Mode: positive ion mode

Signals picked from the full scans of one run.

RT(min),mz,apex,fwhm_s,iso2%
9.38,100.513,2.2e1,29,-
9.38,143.964,1.7e1,8,-
9.40,182.988,2.8e1,5,-
9.40,169.975,1.4e1,5,-
9.40,184.991,1.4e1,5,-
9.41,112.020,5.3e1,60,-
9.42,130.973,3.5e1,14,-
9.43,141.001,1.3e1,3,-
9.44,139.992,2.4e1,4,-
9.44,111.526,1.4e1,10,-
9.44,158.010,1.1e1,2,-
9.45,143.961,1.7e1,6,-
9.48,101.078,9.1e0,5,-
9.50,186.959,2.1e1,3,-
9.50,115.968,1.7e1,15,-
9.50,128.958,4.1e1,34,-
9.52,111.976,1.3e1,4,-
9.56,110.022,3.0e1,43,-
9.56,111.521,1.5e1,6,-
9.57,186.967,2.8e1,4,-
9.57,169.988,1.1e1,5,-
9.59,182.989,2.7e1,6,-
9.59,111.525,1.3e1,3,-
9.59,293.221,1.2e1,11,-
9.60,155.004,3.1e1,4,-
9.60,143.966,1.4e1,7,-
9.60,142.965,1.3e1,3,-
9.61,186.971,2.8e1,5,-
9.62,182.994,2.2e1,11,-
9.63,201.015,2.1e1,10,-
9.63,102.097,1.7e1,20,-
9.67,154.999,2.3e1,3,-
9.67,115.973,2.3e1,11,-
9.70,130.971,2.5e1,10,-
9.72,184.992,1.8e1,4,-
9.72,155.008,3.3e1,5,-
9.72,112.967,1.1e1,4,-
9.77,183.087,2.7e1,5,-
9.77,100.509,1.6e1,4,-
9.77,142.964,1.1e1,4,-
9.78,158.970,5.8e1,3,-
9.78,143.968,1.4e1,4,-
9.78,184.989,2.1e1,6,-
9.78,113.020,1.2e1,8,-
9.80,182.986,2.8e1,4,-
9.81,143.964,1.7e1,6,-
9.83,110.022,3.2e1,19,-
9.83,184.994,1.6e1,4,-
9.85,130.973,2.7e1,10,-
9.86,155.008,3.5e1,5,-
9.87,241.891,1.5e1,5,-
9.88,182.994,2.7e1,4,-
9.89,100.513,2.3e1,21,-
9.89,140.997,1.0e1,5,-
9.89,201.015,2.3e1,16,-
9.94,139.997,2.0e1,9,-
9.94,169.981,1.2e1,6,-
9.95,155.004,3.4e1,8,-
9.95,115.966,1.3e1,4,-
9.96,460.281,4.7e1,7,-
9.97,158.009,1.8e1,5,-
9.97,141.002,1.2e1,8,-
9.99,102.093,1.5e1,9,-
9.99,183.084,1.8e1,9,-
10.00,241.900,1.7e1,4,-
10.01,111.523,2.0e1,10,-
10.01,113.023,1.2e1,3,-
10.01,243.882,9.1e0,4,-
10.02,143.962,2.3e1,3,-
10.03,112.020,5.6e1,31,-
10.03,135.124,2.2e1,5,-
10.05,186.964,2.9e1,6,-
10.05,416.223,1.3e1,5,-
10.05,112.521,1.2e1,8,-
10.05,185.994,1.0e1,3,-
10.05,139.995,2.1e1,3,-
10.05,111.987,1.6e1,3,-
10.06,128.959,3.4e1,5,-
10.06,360.321,2.6e1,5,-
10.06,169.982,1.3e1,4,-
10.07,102.096,1.5e1,14,-
10.08,113.970,5.2e1,9,-
10.09,100.515,2.5e1,5,-
10.09,139.997,2.4e1,7,-
10.09,191.189,1.8e1,5,-
10.10,143.966,1.4e1,4,-
10.10,1032.544,1.3e1,3,-
10.12,113.018,1.1e1,11,-
10.13,337.245,5.8e1,10,-
10.13,360.322,4.5e1,4,-
10.13,100.511,2.2e1,17,-
10.16,130.975,2.4e1,16,-
10.16,660.389,3.2e1,3,-
10.16,135.121,3.2e1,15,-
10.16,696.404,1.9e1,8,-
10.16,361.322,1.4e1,2,-
10.16,416.228,1.1e1,3,-
10.17,705.356,2.0e1,6,-
10.17,262.233,1.0e1,3,-
10.18,368.157,3.6e1,4,-
10.18,155.000,2.1e1,9,-
10.18,141.002,9.6e0,4,-
10.19,113.969,5.6e1,26,-
10.19,139.993,2.7e1,6,-
10.19,732.295,2.0e1,5,-
10.19,706.854,9.5e0,2,-
10.20,261.225,3.9e1,5,-
10.21,731.311,5.4e1,7,-
10.21,354.283,5.3e1,10,-
10.21,381.273,4.3e1,5,-
10.21,184.995,1.8e1,4,-
10.21,143.966,1.6e1,4,-
10.21,498.323,2.9e1,11,-
10.21,706.330,9.1e0,6,-
10.22,1032.540,1.9e1,8,-
10.22,243.218,1.1e1,7,-
10.23,415.218,3.0e1,5,-
10.23,568.235,1.2e1,3,-
10.24,366.158,3.8e1,12,-
10.26,695.417,3.8e1,7,-
10.26,731.298,3.7e1,5,-
10.26,101.075,1.1e1,7,-
10.27,145.941,1.0e1,2,-
10.27,128.956,3.0e1,14,-
10.27,141.010,9.1e0,3,-
10.28,404.346,5.5e1,7,-
10.28,335.268,5.1e1,7,-
10.30,474.262,9.4e0,6,-
10.31,241.892,1.3e1,8,-
10.32,115.971,2.0e1,13,-
10.32,382.275,1.5e1,6,-
10.32,102.095,1.4e1,9,-
10.32,366.650,1.0e1,4,-
10.33,376.315,3.1e1,8,-
10.33,412.222,1.6e1,5,-
10.34,360.318,3.7e1,4,-
10.34,151.099,1.2e1,11,-
10.35,111.992,1.0e1,6,-
10.36,346.310,4.9e1,8,-
10.36,115.973,1.4e1,6,-
10.36,347.308,1.2e1,4,-
10.37,452.256,1.7e1,7,-
10.38,139.991,2.4e1,3,-
10.38,130.969,1.9e1,5,-
10.38,143.963,1.8e1,4,-
10.38,492.289,3.4e1,6,-
10.38,201.018,2.2e1,10,-
10.39,111.981,1.4e1,5,-
10.43,367.659,2.8e1,6,-
10.43,184.991,1.9e1,7,-
10.44,701.361,3.0e1,4,-
10.44,286.131,1.5e1,6,-
10.44,626.313,1.0e1,4,-
10.45,404.347,4.8e1,3,-
10.45,381.271,4.5e1,9,-
10.45,368.158,3.6e1,6,-
10.45,595.304,3.0e1,4,-
10.45,498.326,2.5e1,5,-
10.45,115.968,1.6e1,7,-
10.45,111.991,1.3e1,4,-
10.45,279.258,1.1e1,2,-
10.46,705.853,3.2e1,6,-
10.46,376.319,2.2e1,5,-
10.46,102.097,1.7e1,6,-
10.46,366.657,1.6e1,4,-
10.48,515.332,4.9e1,9,-
10.49,705.349,5.2e1,5,-
10.49,243.224,2.3e1,6,-
10.49,704.329,4.8e1,3,-
10.49,498.321,3.1e1,10,-
10.49,241.893,1.2e1,5,-
10.49,244.225,9.1e0,5,-
10.50,366.158,3.8e1,4,-
10.51,262.230,1.8e1,5,-
10.51,358.164,1.2e1,4,-
10.51,169.978,1.0e1,6,-
10.51,596.322,1.0e1,4,-
10.52,100.513,2.8e1,33,-
10.53,158.969,4.3e1,25,-
10.53,186.965,2.4e1,2,-
10.53,139.997,2.0e1,4,-
10.53,706.862,1.1e1,4,-
10.54,115.971,2.0e1,7,-
10.54,113.016,1.2e1,6,-
10.56,626.811,1.2e1,6,-
10.57,731.296,5.4e1,4,-
10.58,112.519,9.1e0,4,-
10.59,1048.520,1.1e1,3,-
10.60,497.323,2.5e1,7,-
10.60,130.971,1.9e1,4,-
10.60,452.248,3.6e1,7,-
10.61,412.214,2.1e1,6,-
10.62,333.161,9.1e0,4,-
10.63,128.959,2.1e1,4,-
10.64,521.297,4.8e1,6,-
10.64,111.987,1.4e1,7,-
10.64,100.016,1.2e1,6,-
10.65,243.216,1.0e1,5,-
10.65,111.525,1.8e1,10,-
10.65,113.021,1.0e1,2,-
10.66,617.263,1.8e1,5,-
10.68,112.522,1.5e1,11,-
10.70,366.165,1.8e1,4,-
10.71,128.957,3.0e1,24,-
10.71,101.074,1.0e1,4,-
10.72,139.994,3.2e1,15,-
10.72,110.022,2.9e1,17,-
10.72,497.314,1.6e1,5,-
10.72,117.967,1.1e1,6,-
10.73,130.969,1.7e1,5,-
10.74,335.262,3.9e1,7,-
10.74,261.230,3.7e1,10,-
10.74,158.006,9.5e0,4,-
10.75,100.515,2.4e1,4,-
10.75,515.340,2.0e1,12,-
10.75,367.659,1.5e1,8,-
10.76,111.988,1.1e1,4,-
10.76,705.866,1.1e1,4,-
10.77,677.391,1.5e1,4,-
10.79,182.991,2.1e1,7,-
10.79,112.962,8.7e0,3,-
10.80,100.513,2.7e1,5,-
10.81,577.289,5.0e1,5,-
10.81,595.309,2.6e1,2,-
10.81,184.994,1.9e1,14,-
10.82,130.974,1.8e1,4,-
10.82,578.300,1.3e1,3,-
10.83,139.991,2.9e1,6,-
10.83,330.144,1.2e1,6,-
10.83,142.965,9.1e0,6,-
10.86,241.898,1.6e1,5,-
10.86,111.983,1.3e1,8,-
10.86,335.151,1.1e1,3,-
10.87,100.512,3.2e1,40,-
10.87,128.960,2.9e1,3,-
10.87,158.009,1.3e1,5,-
10.87,617.243,1.0e1,6,-
10.88,186.972,2.6e1,6,-
10.89,141.001,1.0e1,4,-
10.90,577.285,3.8e1,9,-
10.93,112.517,1.1e1,11,-
10.95,469.235,3.2e1,6,-
10.95,130.970,1.8e1,3,-
10.95,528.259,1.4e1,6,-
10.96,559.181,2.8e1,7,-
10.96,184.997,1.6e1,4,-
10.96,102.098,1.4e1,12,-
10.97,278.232,5.8e1,5,-
10.98,488.252,2.9e1,5,-
10.98,141.002,1.2e1,4,-
10.98,115.969,2.0e1,3,-
10.98,279.226,1.1e1,4,-
10.98,101.073,8.9e0,2,-
11.00,139.993,2.9e1,7,-
11.01,201.016,1.8e1,8,-
11.01,113.021,1.5e1,8,-
11.03,128.956,2.6e1,2,-
11.03,300.988,1.2e1,5,-
11.04,139.994,2.8e1,7,-
11.04,488.261,1.6e1,5,-
11.06,111.523,1.9e1,5,-
11.06,1017.552,1.2e1,4,-
11.06,111.982,1.1e1,4,-
11.08,577.286,3.0e1,5,-
11.08,558.176,2.5e1,4,-
11.08,143.973,1.4e1,2,-
11.09,337.286,4.3e1,4,-
11.09,141.001,1.4e1,7,-
11.09,278.230,4.9e1,8,-
11.10,494.335,2.5e1,4,-
11.10,596.314,2.5e1,9,-
11.11,601.267,1.5e1,5,-
11.11,982.569,1.4e1,4,-
11.12,140.996,1.4e1,3,-
11.12,561.181,1.4e1,6,-
11.12,115.967,1.3e1,3,-
11.13,561.280,3.6e1,7,-
11.13,581.285,2.5e1,5,-
11.13,620.264,1.2e1,3,-
11.13,101.073,1.1e1,4,-
11.14,480.310,3.0e1,3,-
11.14,184.995,1.8e1,17,-
11.14,528.247,1.0e1,7,-
11.14,633.215,4.6e1,11,-
11.14,577.271,3.4e1,2,-
11.14,412.214,3.0e1,4,-
11.14,143.965,2.4e1,5,-
11.14,185.993,1.0e1,4,-
11.16,240.107,1.6e1,4,-
11.16,102.096,1.6e1,4,-
11.16,547.296,1.0e1,4,-
11.17,128.958,2.5e1,13,-
11.18,601.289,1.8e1,5,-
11.18,115.972,1.7e1,12,-
11.19,111.982,8.9e0,5,-
11.20,632.218,3.4e1,4,-
11.20,143.968,1.8e1,5,-
11.21,186.974,2.8e1,4,-
11.23,288.637,1.1e1,3,-
11.23,101.076,9.9e0,4,-
11.24,354.283,4.1e1,8,-
11.24,154.993,2.6e1,3,-
11.24,111.526,2.5e1,19,-
11.24,701.390,2.4e1,8,-
11.24,130.973,1.6e1,10,-
11.25,480.302,3.1e1,5,-
11.25,701.375,1.9e1,8,-
11.25,498.325,1.3e1,6,-
11.25,532.357,4.5e1,7,-
11.25,261.231,4.3e1,3,-
11.25,619.272,1.8e1,8,-
11.25,165.993,9.1e0,3,-
11.26,559.190,3.6e1,5,-
11.26,229.059,2.5e1,10,-
11.26,601.264,2.0e1,4,-
11.26,355.298,1.7e1,4,-
11.26,991.508,9.1e0,4,-
11.26,101.069,9.1e0,4,-
11.27,1026.575,2.3e1,4,-
11.28,100.016,1.0e1,4,-
11.29,558.181,4.7e1,6,-
11.29,259.214,4.4e1,4,-
11.29,494.327,1.3e1,4,-
11.30,528.253,2.6e1,3,-
11.30,1011.543,2.1e1,4,-
11.30,113.020,1.5e1,4,-
11.30,533.236,1.1e1,4,-
11.30,309.205,9.0e0,4,-
11.31,546.373,5.3e1,10,-
11.31,110.023,3.5e1,29,-
11.31,506.267,3.0e1,3,-
11.31,101.076,1.2e1,4,-
11.31,471.261,2.6e1,5,-
11.31,529.266,2.5e1,8,-
11.31,145.955,1.0e1,4,-
11.31,1013.500,9.1e0,4,-
11.34,982.552,5.5e1,7,-
11.34,489.267,4.1e1,7,-
11.34,139.996,2.3e1,6,-
11.34,392.198,1.9e1,6,-
11.34,577.216,1.8e1,5,-
11.35,460.291,3.5e1,3,-
11.35,481.305,1.8e1,5,-
11.35,1012.539,1.7e1,3,-
11.35,112.521,1.4e1,7,-
11.36,955.594,2.2e1,4,-
11.36,633.205,4.0e1,8,-
11.36,334.254,3.7e1,9,-
11.36,275.211,2.0e1,7,-
11.36,602.240,1.3e1,4,-
11.37,336.267,4.7e1,8,-
11.37,997.634,3.0e1,5,-
11.38,158.968,2.8e1,9,-
11.38,601.287,1.9e1,4,-
11.39,412.218,4.7e1,14,-
11.39,482.327,2.3e1,6,-
11.39,525.315,1.2e1,3,-
11.40,489.275,4.0e1,4,-
11.40,596.320,2.8e1,10,-
11.41,412.223,5.6e1,4,-
11.41,288.639,2.8e1,4,-
11.41,1039.694,2.5e1,6,-
11.41,240.104,2.0e1,6,-
11.41,287.132,1.4e1,3,-
11.41,138.980,9.1e0,6,-
11.42,561.287,4.5e1,4,-
11.42,633.219,3.8e1,5,-
11.42,636.207,2.0e1,3,-
11.42,128.961,1.9e1,8,-
11.42,1040.729,1.5e1,5,-
11.42,574.264,1.4e1,9,-
11.42,548.817,1.3e1,8,-
11.42,550.311,9.1e0,4,-
11.42,637.202,2.5e1,5,-
11.42,1025.609,2.1e1,3,-
11.42,634.205,2.1e1,5,-
11.42,143.968,2.0e1,7,-
11.42,502.344,1.8e1,8,-
11.43,139.993,3.1e1,10,-
11.44,141.001,1.7e1,17,-
11.44,1082.516,1.1e1,6,-
11.45,542.331,4.3e1,9,-
11.45,489.262,3.5e1,7,-
11.45,287.639,3.3e1,5,-
11.45,293.225,1.2e1,6,-
11.46,527.257,3.2e1,8,-
11.46,543.304,2.9e1,3,-
11.46,101.077,1.0e1,2,-
11.47,507.287,4.8e1,8,-
11.47,568.248,3.5e1,8,-
11.47,128.958,1.6e1,3,-
11.47,145.959,1.1e1,7,-
11.47,1051.632,4.6e1,9,-
11.47,619.269,2.7e1,6,-
11.47,111.525,2.3e1,20,-
11.47,534.357,1.6e1,10,-
11.47,100.013,9.0e0,7,-
11.48,259.213,2.6e1,6,-
11.48,243.217,2.0e1,3,-
11.49,1074.556,1.5e1,5,-
